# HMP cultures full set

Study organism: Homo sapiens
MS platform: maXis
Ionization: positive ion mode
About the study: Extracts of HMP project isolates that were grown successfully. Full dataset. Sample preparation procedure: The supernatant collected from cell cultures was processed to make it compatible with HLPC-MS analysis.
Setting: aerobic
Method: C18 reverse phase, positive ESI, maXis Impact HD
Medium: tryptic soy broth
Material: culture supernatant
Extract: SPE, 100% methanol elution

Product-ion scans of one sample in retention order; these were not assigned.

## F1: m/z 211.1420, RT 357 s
211.143[100]
183.149[26]
86.090[17]
98.054[12]
138.122[10]
155.155[9]
154.069[9]
95.084[7]
209.040[7]
85.095[7]
83.081[7]
185.156[6]
157.083[5]
153.063[4]
169.003[4]
87.094[4]
86.117[3]

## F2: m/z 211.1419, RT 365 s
211.142[100]
86.088[11]
155.075[4]
125.068[4]
179.153[3]
183.143[3]
199.029[3]
97.095[3]
154.075[3]
98.060[3]
194.984[3]
89.902[3]
152.947[3]
172.947[2]
185.162[2]
138.126[2]
184.148[2]

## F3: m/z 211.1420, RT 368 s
211.143[100]
86.089[15]
183.150[14]
138.124[14]
114.083[5]
140.935[5]
184.152[4]
154.073[4]
169.095[3]

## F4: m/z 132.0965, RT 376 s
86.089[100]
109.013[15]
132.095[15]
128.009[6]
74.930[6]
92.990[6]
97.004[5]
106.008[5]
114.081[5]
103.051[4]

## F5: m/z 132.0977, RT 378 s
86.089[100]
132.096[58]
97.015[31]
98.002[18]
111.017[13]
107.005[13]
115.960[12]
87.997[10]
92.898[6]
110.139[5]
105.904[5]

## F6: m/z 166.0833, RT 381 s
120.075[100]
166.082[21]
84.953[16]
121.079[12]
150.059[9]
161.998[9]
149.057[9]
139.119[6]
93.066[6]
141.050[6]
103.035[5]
124.085[5]
142.977[5]
156.955[5]
131.009[3]

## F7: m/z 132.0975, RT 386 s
86.090[100]
97.002[47]
132.099[27]
106.008[19]
111.015[19]
98.002[18]
130.024[11]
87.999[11]
118.021[10]
87.094[9]
96.049[8]
107.006[8]
121.017[8]
120.019[8]
109.010[7]
98.047[5]
110.085[4]

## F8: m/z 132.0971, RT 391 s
86.089[100]
132.097[36]
97.004[20]
98.002[19]
116.064[16]
111.011[15]
107.007[13]
100.007[11]
99.004[10]
87.998[9]
121.958[6]

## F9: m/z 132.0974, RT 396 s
86.089[100]
97.005[31]
132.097[22]
115.958[21]
107.007[18]
111.015[17]
106.008[15]
116.966[12]
99.017[10]
97.996[9]
88.996[7]
116.067[7]
120.951[7]
95.081[7]

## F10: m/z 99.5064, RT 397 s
88.017[100]
97.006[68]
97.022[64]
87.998[54]
92.940[11]

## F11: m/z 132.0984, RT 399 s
86.088[100]
106.012[41]
97.004[40]
116.067[33]
87.998[31]
88.997[26]
111.014[17]
115.084[16]
109.017[16]
120.015[14]
74.931[9]
118.963[9]
115.953[7]
111.077[7]

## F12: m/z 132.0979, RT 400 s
86.088[100]
132.098[60]
106.011[20]
97.004[17]
104.094[11]
112.015[9]
120.021[9]
110.009[8]
109.014[8]
105.989[7]
115.012[7]
116.963[7]
107.006[6]
106.081[3]

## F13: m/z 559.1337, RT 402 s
559.133[100]
227.030[4]
357.070[4]
373.100[3]
238.911[2]
481.267[2]
372.090[2]
225.056[2]
375.058[2]
538.267[2]
181.875[2]
371.104[2]
512.125[2]
374.114[2]
243.096[2]
283.058[1]
427.748[1]
298.155[1]
461.060[1]
328.215[1]
334.936[1]
80.940[1]
224.077[1]
374.985[1]
439.196[1]
469.771[1]
341.786[1]
538.222[1]
375.093[1]
512.781[1]
82.933[1]
184.883[1]
226.089[1]
319.075[1]
361.924[1]
499.012[1]

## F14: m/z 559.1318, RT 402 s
559.134[100]
224.062[4]
301.206[3]
357.077[3]
299.065[2]
355.073[2]
358.072[2]
356.073[2]
373.095[1]
225.063[1]
297.081[1]
361.044[1]
223.066[1]
545.141[1]
230.981[1]
227.038[1]
371.100[1]
169.927[1]
227.061[1]
203.060[1]
225.043[1]
248.126[1]
212.158[1]
359.035[1]
374.104[1]
116.071[1]
476.091[1]
158.974[1]
226.024[1]
520.223[1]
228.036[1]
360.859[1]
441.173[1]
448.131[1]
494.778[1]
284.984[1]

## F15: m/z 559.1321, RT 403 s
559.133[100]
357.065[7]
226.041[5]
86.088[5]
303.061[5]
351.319[5]
209.086[4]
313.857[4]
238.967[3]
301.065[3]
372.125[3]
224.064[3]
297.080[3]
313.213[3]
478.970[3]
525.505[3]
511.822[3]
539.337[3]
223.065[2]
260.993[2]
302.231[2]
300.069[2]
366.193[2]
462.260[2]
114.063[2]
171.098[2]
230.862[2]
242.850[2]
269.005[2]
358.877[2]
486.700[2]
298.137[2]
301.201[2]
376.095[2]
557.164[2]
178.972[2]

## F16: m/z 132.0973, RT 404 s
97.003[100]
86.090[57]
115.963[33]
111.017[28]
117.951[20]
86.052[18]
106.007[18]
107.018[17]
120.022[17]
87.998[15]

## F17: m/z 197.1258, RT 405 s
197.127[100]
154.074[11]
102.943[8]
148.959[6]
152.103[5]
177.918[5]
86.095[5]
185.073[5]
123.073[5]
169.133[4]
121.096[3]

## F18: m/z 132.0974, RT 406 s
86.090[100]
132.097[45]
97.002[22]
106.011[21]
110.013[9]
120.023[8]
117.953[7]
88.997[7]
109.013[7]
114.020[7]
116.965[7]
77.913[7]
118.960[6]
112.957[5]
115.959[4]
111.013[4]
97.999[3]

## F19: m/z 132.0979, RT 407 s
86.090[100]
106.009[36]
97.008[18]
132.097[16]
107.003[12]
97.998[11]
110.012[11]
88.999[10]
109.015[10]
112.008[10]
103.050[9]
84.939[8]
115.957[8]
127.949[8]
105.889[7]
89.900[7]
111.015[6]

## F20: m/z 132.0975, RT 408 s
86.090[100]
132.098[74]
109.011[51]
111.016[32]
109.027[23]
88.003[23]
115.961[22]
103.142[20]
87.075[18]
98.001[16]
92.941[15]
85.046[14]
121.019[11]
112.013[10]

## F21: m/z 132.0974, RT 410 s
86.089[100]
97.003[19]
111.015[15]
110.004[13]
109.013[10]
99.017[9]
98.001[8]
113.955[7]
88.994[7]
90.940[6]
117.955[6]
132.096[5]

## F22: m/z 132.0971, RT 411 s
86.089[100]
132.096[38]
97.003[25]
115.957[22]
110.012[19]
106.009[17]
126.968[14]
98.001[12]
112.016[11]
79.990[9]
113.956[9]
109.015[9]
116.060[8]
92.939[6]
129.933[5]

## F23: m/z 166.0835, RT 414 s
120.076[100]
166.083[27]
102.971[12]
84.954[7]
103.044[7]
131.048[6]
149.060[6]
121.078[5]
162.002[5]
79.046[5]
126.065[4]
143.082[3]

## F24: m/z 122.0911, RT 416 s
105.063[100]
122.090[23]
79.012[7]
107.008[7]
110.012[7]

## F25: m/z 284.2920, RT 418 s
284.290[100]
279.912[28]
282.092[17]
97.094[16]
116.065[15]
261.903[15]
92.042[14]
233.900[13]
279.979[13]
202.891[12]
270.840[10]
210.885[9]
245.126[9]
206.876[9]
265.253[8]
148.956[7]

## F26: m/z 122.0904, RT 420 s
105.064[100]
122.091[27]
110.011[20]
106.063[10]
88.017[10]
107.004[8]
103.043[6]
94.057[6]
80.042[4]

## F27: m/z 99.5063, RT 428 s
97.004[100]
98.000[54]
87.998[45]
88.018[34]
96.001[31]
74.920[26]

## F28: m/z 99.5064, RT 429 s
97.003[100]
88.017[36]
87.997[21]
96.005[21]
97.023[20]
94.937[14]

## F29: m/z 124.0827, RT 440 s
124.084[100]
105.062[12]
102.950[10]
106.065[9]
116.963[6]
115.958[5]

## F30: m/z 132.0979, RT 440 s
86.089[100]
132.100[55]
97.003[38]
106.011[23]
109.014[23]
112.016[21]
115.958[20]
98.002[20]
111.016[16]
121.019[10]
96.989[9]
120.019[9]
120.960[9]
74.930[8]
102.941[8]
116.966[7]
121.945[6]
88.993[6]
87.997[6]

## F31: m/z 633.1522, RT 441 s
633.150[100]
209.008[4]
225.042[3]
224.064[3]
227.023[3]
228.045[3]
448.119[3]
225.065[3]
356.070[2]
299.078[2]
561.933[2]
252.163[2]
223.061[2]
577.797[2]
210.007[2]
364.777[2]
302.796[2]
477.083[2]
547.218[2]
281.060[2]
361.025[2]
448.093[2]
484.274[2]
303.054[2]
375.063[2]
463.051[2]
612.930[2]
149.058[1]
184.886[1]
282.200[1]
432.004[1]
211.146[1]
287.004[1]
288.000[1]
225.996[1]
226.020[1]

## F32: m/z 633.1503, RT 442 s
633.150[100]
357.066[4]
373.099[4]
371.105[4]
225.049[3]
226.043[3]
356.073[3]
372.105[3]
355.073[3]
209.038[2]
301.066[2]
224.066[2]
431.083[2]
421.005[2]
299.063[2]
241.941[1]
299.108[1]
258.102[1]
558.266[1]
286.013[1]
286.997[1]
325.169[1]
402.959[1]
630.494[1]
288.015[1]
184.892[1]
229.006[1]
374.096[1]
429.089[1]
407.298[1]
107.962[1]
207.027[1]
268.991[1]
302.060[1]
358.087[1]
448.980[1]

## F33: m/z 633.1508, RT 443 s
633.150[100]
225.059[10]
373.097[7]
358.070[7]
223.062[5]
227.028[4]
395.009[4]
287.005[4]
355.055[4]
173.040[3]
561.671[3]
166.099[3]
172.053[3]
548.699[3]
178.883[3]
357.074[3]
371.137[3]
429.969[3]
432.652[3]
267.106[3]
303.017[3]
446.133[3]
356.075[3]
170.906[2]
297.077[2]
358.825[2]
361.031[2]
545.923[2]
617.250[2]
448.806[2]
507.108[2]
228.882[2]
371.110[2]
411.774[2]
226.060[2]
285.018[2]

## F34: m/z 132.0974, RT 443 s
86.088[100]
97.003[60]
132.095[52]
107.009[41]
88.996[39]
124.958[33]

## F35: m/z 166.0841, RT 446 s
120.076[100]
166.084[24]
121.078[15]
119.066[5]
103.048[5]
105.040[4]
150.094[4]
139.084[4]
82.935[3]
84.951[3]
133.967[3]

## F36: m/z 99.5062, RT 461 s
97.003[100]
92.948[12]
96.005[10]
97.133[5]

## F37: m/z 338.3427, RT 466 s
338.345[100]
321.317[47]
303.305[20]
83.078[18]
97.095[18]
135.113[17]
109.096[12]
97.059[10]
128.102[10]
282.277[10]
111.111[9]
100.068[9]
163.146[8]
171.152[7]
240.237[7]
142.120[7]
322.308[7]
170.150[6]
123.112[6]
226.209[6]
125.089[6]
269.265[6]
336.228[5]
95.080[5]
226.248[5]
149.130[4]
181.191[4]
198.181[4]
156.136[4]
83.042[4]
304.306[4]
109.067[4]
85.095[4]
139.145[4]
315.872[4]
209.188[4]

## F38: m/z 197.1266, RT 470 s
197.126[100]
169.132[22]
157.182[11]
98.056[8]
148.956[8]
124.105[7]
150.113[4]

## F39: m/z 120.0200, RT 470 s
106.007[100]
105.050[66]
114.975[66]
103.025[45]
76.930[28]

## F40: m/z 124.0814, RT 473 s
124.081[100]
83.050[12]
107.055[10]
106.068[6]
101.944[4]
